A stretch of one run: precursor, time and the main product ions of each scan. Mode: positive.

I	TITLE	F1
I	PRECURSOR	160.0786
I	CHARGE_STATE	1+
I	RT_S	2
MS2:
56.9424 6
72.9370 14
74.0419 3
75.0260 18
90.9474 2
92.0525 15
97.9686 20
113.9635 100
114.9657 3
118.0317 27
127.9792 8
131.9739 2
133.0646 4
136.0422 5
141.9585 12
160.0758 5

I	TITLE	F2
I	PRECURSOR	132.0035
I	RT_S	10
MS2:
72.9371 100
73.0647 6
73.9373 3
75.0261 11
78.9989 10
79.9966 4
84.0807 5
85.0841 10
86.9524 3
87.0442 3
88.0041 16
89.0019 7
90.9476 7
91.0540 2
98.9611 2
105.0698 2
113.9636 78
114.9664 3
115.9640 26
117.9594 13
127.9790 4
129.9796 2

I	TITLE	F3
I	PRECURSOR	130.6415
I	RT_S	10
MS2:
72.9370 5
73.0647 3
75.0260 7
77.9988 3
78.9989 2
84.0807 100
85.0840 7
87.0039 3
88.0042 3
88.1120 2
113.9636 35
115.9639 9
127.9790 3

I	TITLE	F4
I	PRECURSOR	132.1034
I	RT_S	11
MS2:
72.9371 100
73.0647 5
73.9376 2
75.0259 6
78.9989 9
79.9965 4
84.0807 2
85.0840 7
86.9527 3
87.0440 3
88.0041 8
89.0018 4
90.9476 11
91.0541 2
105.0696 2
113.9636 78
114.9670 4
115.9640 20
117.9595 9
127.9790 5

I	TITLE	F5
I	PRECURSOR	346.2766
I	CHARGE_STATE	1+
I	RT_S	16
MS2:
71.9685 3
75.0259 100
76.9542 4
78.9572 3
82.0402 2
93.0363 5
117.0729 10
121.9488 3
154.8295 3
168.2071 3
200.2523 4
226.8463 4
248.1730 7
250.8101 5
252.0148 5
264.0856 4
277.0481 7
286.2188 64
287.2222 6
304.2307 32
304.2628 5
315.7052 5

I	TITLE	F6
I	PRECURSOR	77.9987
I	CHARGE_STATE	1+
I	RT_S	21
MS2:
56.9648 2
61.0108 34
62.0184 8
62.9899 3
63.9978 100

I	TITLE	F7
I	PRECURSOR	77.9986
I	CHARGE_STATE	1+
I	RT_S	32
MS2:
56.9650 7
61.0108 35
62.0185 9
62.9899 3
63.9978 100

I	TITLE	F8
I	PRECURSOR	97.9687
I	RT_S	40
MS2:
72.9369 100
77.9986 43
87.0039 36
90.9475 31

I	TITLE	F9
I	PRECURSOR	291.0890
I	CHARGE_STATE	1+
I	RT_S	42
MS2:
63.9292 3
75.0262 3
115.9594 16
130.9794 4
157.0833 100
174.9003 5
185.0264 4
202.8953 8
245.0841 19
249.8873 17

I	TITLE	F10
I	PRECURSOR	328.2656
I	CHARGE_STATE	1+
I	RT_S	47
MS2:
75.0260 44
93.0366 3
98.9840 36
117.0728 6
172.8619 8
190.8720 23
208.8828 36
218.8670 47
222.8987 3
236.8776 32
245.8657 5
246.8618 100
263.8762 2
264.8727 37
286.2196 5
304.2287 2

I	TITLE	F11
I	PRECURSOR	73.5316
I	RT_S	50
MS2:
58.9207 17
62.1185 24
63.0789 21
63.5687 22
64.0645 26
65.0705 31
65.5838 24
66.1035 29
67.1582 55
67.6962 31
68.2382 23
68.2414 22
68.7893 33
69.3479 63
69.9094 18
69.9126 71
70.4812 40
71.0596 100
71.6465 54

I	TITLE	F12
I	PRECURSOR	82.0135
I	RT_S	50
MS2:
53.0187 11
58.9980 14
61.0849 3
62.0239 48
62.9820 3
69.8793 3
69.8824 3
71.0032 3
71.0290 56
73.9990 4
75.8898 3
78.0365 7
79.8927 17
82.0136 100

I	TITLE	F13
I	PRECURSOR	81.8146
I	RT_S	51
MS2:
53.0188 22
58.9980 26
62.0239 87
67.0216 9
69.0316 6
71.0291 100
78.0369 13

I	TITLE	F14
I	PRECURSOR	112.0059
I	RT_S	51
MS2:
53.0103 4
54.9348 5
56.9650 100
61.0075 74
61.9419 5
62.9010 5
68.8906 7
70.0127 85
79.0178 23
82.0136 21
95.0846 6

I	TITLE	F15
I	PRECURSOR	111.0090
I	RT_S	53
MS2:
56.9650 87
61.0075 71
70.0126 100
70.9801 6
77.0203 2
79.0178 38
82.0136 9
87.0422 2

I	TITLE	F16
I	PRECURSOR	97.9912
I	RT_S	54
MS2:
56.9650 100
61.0073 5
69.0315 4
70.0125 4
70.9801 4
72.9370 23
74.0597 2
77.9986 6
78.0367 15
81.0697 4
82.0135 10
82.9962 2
84.0111 4
87.0039 6
87.0420 28
90.9475 6

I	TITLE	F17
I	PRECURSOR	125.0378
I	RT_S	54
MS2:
56.9649 5
69.9828 6
70.9797 20
72.0088 4
82.0135 5
83.0144 6
84.0113 26
84.9596 100
87.9933 2
88.9902 11
102.0220 2

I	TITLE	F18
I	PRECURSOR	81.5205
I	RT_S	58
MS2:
53.0188 30
56.9649 4
58.9980 28
62.0239 95
63.0226 2
67.0216 8
69.0316 6
71.0290 100
78.0369 7

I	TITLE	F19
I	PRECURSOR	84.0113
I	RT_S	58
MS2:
54.0176 11
56.9649 2
58.9979 4
59.9987 8
60.9955 16
62.0240 7
63.0227 48
68.0203 6
70.0303 2
71.0291 7
72.0278 58
79.0354 5
82.0137 21
84.0112 100

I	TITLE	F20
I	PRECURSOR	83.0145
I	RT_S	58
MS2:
53.0188 37
54.0176 6
58.9980 28
59.9987 3
60.9956 5
62.0239 100
63.0227 19
67.0216 7
69.0317 6
71.0291 97
72.0278 23
78.0368 12
80.0342 5
83.0142 38

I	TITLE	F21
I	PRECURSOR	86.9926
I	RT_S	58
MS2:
56.9650 100
61.0075 11
68.9822 5
70.0126 15
70.9804 5
79.0178 5

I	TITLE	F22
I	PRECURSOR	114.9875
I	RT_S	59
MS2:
56.9650 38
58.9980 3
62.0239 40
63.0227 8
69.0316 5
71.0290 53
72.0278 11
78.0368 10
82.0136 100
83.0142 15
83.0377 3
84.0112 18
91.0140 3
100.0242 7

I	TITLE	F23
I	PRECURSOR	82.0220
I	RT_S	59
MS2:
53.0188 23
58.9980 19
62.0239 87
67.0214 8
71.0290 100
78.0367 10

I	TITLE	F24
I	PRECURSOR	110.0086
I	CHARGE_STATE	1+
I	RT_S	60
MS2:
56.9650 91
61.0075 100
68.9820 6
70.0126 89
78.0368 6
79.0178 26
80.0309 3
82.0134 7
87.0421 9
97.9185 4

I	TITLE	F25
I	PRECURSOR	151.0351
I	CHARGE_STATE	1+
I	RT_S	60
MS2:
66.0189 7
68.9822 30
69.9829 3
82.0137 51
83.0142 4
86.9926 8
100.0242 4
110.0086 100
111.0094 11
114.9875 12
128.0191 16
129.0201 2
132.9983 2

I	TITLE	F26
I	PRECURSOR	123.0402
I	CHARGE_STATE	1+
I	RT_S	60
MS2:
56.9650 39
61.0075 65
68.9822 42
69.9828 6
70.0126 86
77.0202 4
79.0178 28
82.0137 100
83.0143 11
86.9926 21
100.0242 9

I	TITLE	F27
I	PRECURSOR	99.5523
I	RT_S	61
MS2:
56.9650 100
61.0075 42
70.0126 45
70.9804 5
77.0204 2
79.0178 17
82.0137 42
87.0420 2

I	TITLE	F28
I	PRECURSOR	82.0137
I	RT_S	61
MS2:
53.0188 12
58.9980 12
62.0239 52
67.0216 5
69.0313 1
71.0290 46
78.0368 5
80.0341 2
82.0136 100

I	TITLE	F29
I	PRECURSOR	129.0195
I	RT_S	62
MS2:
66.0189 5
68.9821 81
69.9828 24
70.9796 24
82.0136 100
83.0142 28
84.0112 31
84.0807 11
86.9926 19
87.9933 6
88.9901 6
100.0242 11
101.0250 3
102.0217 3
110.0085 72
111.0094 24
112.0061 26
129.0201 4

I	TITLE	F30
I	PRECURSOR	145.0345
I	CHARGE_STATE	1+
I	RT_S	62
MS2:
66.0188 3
68.9819 11
82.0134 26
84.9593 33
86.9924 9
100.0240 4
108.8911 4
108.9003 5
110.0082 100
111.1376 7
128.0187 20
142.0342 3

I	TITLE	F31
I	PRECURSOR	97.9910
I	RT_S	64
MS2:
55.0292 3
56.9650 100
60.9953 3
61.0073 4
70.0127 7
70.9802 5
72.9370 11
77.9986 4
78.0368 14
79.0178 3
82.0138 6
82.0648 3
83.0728 14
84.0112 3
87.0039 3
87.0421 16
90.9476 3

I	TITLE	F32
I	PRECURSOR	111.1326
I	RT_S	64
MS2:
56.9650 100
61.0074 81
70.0125 80
70.9801 4
77.0202 2
79.0177 36
82.0136 5

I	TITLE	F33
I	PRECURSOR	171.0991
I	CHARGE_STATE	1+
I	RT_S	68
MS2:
68.0164 2
70.9796 5
82.0138 2
83.0142 5
84.0112 14
84.9595 27
88.9524 10
102.0218 2
110.0086 9
111.0094 34
112.0061 100
113.0090 3
128.0194 2
129.0202 10
130.0165 25
130.9663 3
131.0189 7
144.0321 3
152.0702 3
171.0989 8

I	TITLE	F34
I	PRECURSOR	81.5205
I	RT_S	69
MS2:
53.0188 21
58.9980 21
62.0239 99
67.0216 12
71.0290 100
78.0369 14

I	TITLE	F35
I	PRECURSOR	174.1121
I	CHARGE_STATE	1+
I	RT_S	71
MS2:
66.0188 3
68.9822 5
82.0136 14
86.9925 4
100.0242 2
110.0085 100
111.0094 12
114.9876 4
128.0191 26
129.0201 4
132.9982 3
142.0350 3
156.1015 3
174.1124 16

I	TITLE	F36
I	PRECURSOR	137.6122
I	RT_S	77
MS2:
59.9342 19
109.8575 27
134.9457 53
134.9574 100

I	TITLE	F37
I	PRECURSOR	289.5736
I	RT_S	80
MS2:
136.0422 2
136.0548 4
136.9748 5
137.8923 3
139.1810 4
140.1331 4
140.1454 3
140.1557 3
141.0842 3
144.1016 100
144.9437 2
145.1051 91
146.1066 66
146.8222 19
147.1093 5
147.8253 6
147.8418 15
151.0477 4
152.1248 3
152.8659 2
153.2012 2

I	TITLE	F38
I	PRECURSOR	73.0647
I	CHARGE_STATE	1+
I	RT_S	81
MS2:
55.0545 100

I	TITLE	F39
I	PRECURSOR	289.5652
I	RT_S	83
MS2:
144.1017 100
145.1053 89
146.1068 66
147.1094 4

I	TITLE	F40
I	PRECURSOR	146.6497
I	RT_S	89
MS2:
82.0650 70
100.0755 100

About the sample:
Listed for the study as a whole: Aspergillaceae sp., Meruliaceae sp.
Acquired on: Q Exactive Plus
Extract: 50/50 methanol/water
Material: unwetted wood shavings
Data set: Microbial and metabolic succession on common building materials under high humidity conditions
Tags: metabolomics, built environment, wood
